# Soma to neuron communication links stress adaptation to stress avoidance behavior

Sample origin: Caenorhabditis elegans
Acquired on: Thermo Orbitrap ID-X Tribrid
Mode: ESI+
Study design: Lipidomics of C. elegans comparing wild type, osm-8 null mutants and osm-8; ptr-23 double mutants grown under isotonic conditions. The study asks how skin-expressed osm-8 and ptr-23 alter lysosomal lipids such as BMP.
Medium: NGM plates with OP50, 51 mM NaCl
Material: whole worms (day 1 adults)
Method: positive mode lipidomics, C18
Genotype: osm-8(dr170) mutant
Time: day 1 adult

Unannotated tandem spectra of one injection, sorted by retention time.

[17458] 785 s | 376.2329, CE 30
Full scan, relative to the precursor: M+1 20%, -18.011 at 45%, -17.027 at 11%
**+++ (>30%)** 88.1120 99.0438 97.0634 160.8439

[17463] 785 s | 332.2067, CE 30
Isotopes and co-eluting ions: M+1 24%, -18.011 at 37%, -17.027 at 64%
**+++ (>30%)** 247.7391 199.3234 206.1238 164.6245 70.2404

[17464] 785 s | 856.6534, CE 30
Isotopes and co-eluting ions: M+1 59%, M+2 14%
**+++ (>30%)** 184.0730
**++ (5-30%)** 185.0775 486.8981 256.8260 288.7086 500.9402

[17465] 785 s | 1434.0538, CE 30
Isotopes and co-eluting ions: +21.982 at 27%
**+++ (>30%)** 589.5176 563.5032
**++ (5-30%)** 376.3022 249.9869 564.5034 562.7149

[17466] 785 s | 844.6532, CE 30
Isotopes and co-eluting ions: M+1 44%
**+++ (>30%)** 184.0731
**++ (5-30%)** 786.6016
**+ (<5%)** 184.0519

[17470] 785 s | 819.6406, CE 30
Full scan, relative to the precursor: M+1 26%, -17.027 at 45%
**+++ (>30%)** 184.0732 146.9816 637.5171 761.4970
**++ (5-30%)** 86.0964 615.5347 185.0773
**+ (<5%)** 439.3507 343.8779 147.1199 620.3140 210.1729

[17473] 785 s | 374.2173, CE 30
**+++ (>30%)** 88.1122 74.0965 97.0648 340.3667 330.0541 169.9592

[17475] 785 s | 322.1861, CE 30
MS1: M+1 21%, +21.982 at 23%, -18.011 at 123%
**+++ (>30%)** 309.8894 75.3821 68.2118 69.6737

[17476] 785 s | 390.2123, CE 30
**+++ (>30%)** 149.0232
**++ (5-30%)** 167.0345 71.0855 139.8181

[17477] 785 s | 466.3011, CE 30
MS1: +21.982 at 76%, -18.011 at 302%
**+++ (>30%)** 97.0649 113.0595 112.1124 287.9028

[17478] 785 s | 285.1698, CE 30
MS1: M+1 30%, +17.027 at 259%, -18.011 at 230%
**+++ (>30%)** 218.5432 181.3033 56.3062 188.5694 54.2886 93.2155 53.4163

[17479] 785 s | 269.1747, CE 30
**+++ (>30%)** 58.1101 95.4451 185.0385 55.8133 148.5523 140.5155

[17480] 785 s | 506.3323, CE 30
**+++ (>30%)** 88.1119 501.5517 189.9025 247.2319 86.0540

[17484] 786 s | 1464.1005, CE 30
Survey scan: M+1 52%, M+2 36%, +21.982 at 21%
**+++ (>30%)** 184.0732
**++ (5-30%)** 760.5864

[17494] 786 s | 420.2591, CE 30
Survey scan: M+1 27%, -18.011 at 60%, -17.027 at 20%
**+++ (>30%)** 304.8404 98.2176 168.1276 108.7135 90.3225 264.9892 61.1274

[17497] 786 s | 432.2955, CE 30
**+++ (>30%)** 88.1120
**++ (5-30%)** 94.9613 429.3251 126.9757 225.8945 167.8015 169.0870

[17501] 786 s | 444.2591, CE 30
**+++ (>30%)** 88.1120 340.9359 217.1329 50.0765 306.7749 140.0713

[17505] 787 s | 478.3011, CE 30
**+++ (>30%)** 88.1120 61.8987
**++ (5-30%)** 73.8424 67.5649

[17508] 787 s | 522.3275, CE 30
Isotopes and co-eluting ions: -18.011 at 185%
**+++ (>30%)** 72.2045 68.5160 216.7580 369.4773 179.7903

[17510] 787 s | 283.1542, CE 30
**+++ (>30%)** 169.6342 71.0328 118.2318 60.0076 106.7724

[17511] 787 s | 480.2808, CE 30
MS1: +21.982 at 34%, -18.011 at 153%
**+++ (>30%)** 341.5910 95.3005 239.8785 331.5118 114.6011 51.1395 95.8343 77.8397

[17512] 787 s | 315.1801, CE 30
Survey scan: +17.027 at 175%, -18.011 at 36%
**+++ (>30%)** 88.5216 82.9714

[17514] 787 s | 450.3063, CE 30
**+++ (>30%)** 88.1118 54.9709 59.0605 51.0625

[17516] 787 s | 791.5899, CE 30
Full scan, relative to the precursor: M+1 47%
**+++ (>30%)** 184.0728 605.5513
**++ (5-30%)** 301.0233 185.0769 495.6956 92.0477 88.9514

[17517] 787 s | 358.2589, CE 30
**+++ (>30%)** 88.1120 135.6359 138.7487 232.2899 144.8551 136.2505

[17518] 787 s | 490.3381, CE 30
**+++ (>30%)** 88.1121 104.7895 155.6364 132.5892 59.0604 63.1052 170.6330 179.0137

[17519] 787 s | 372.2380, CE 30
**+++ (>30%)** 88.1120 121.9784 282.8141 204.8038 155.1297

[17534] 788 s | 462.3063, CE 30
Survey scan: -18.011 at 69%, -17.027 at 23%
**+++ (>30%)** 99.0443 94.4248 127.2205 88.8786 311.7355 75.3718 50.4091

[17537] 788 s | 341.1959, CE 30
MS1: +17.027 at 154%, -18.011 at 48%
**+++ (>30%)** 158.1531 261.7166 191.8683 111.0839

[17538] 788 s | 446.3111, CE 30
**+++ (>30%)** 88.1121 110.0247 266.1591 79.8882 52.9988 106.9036
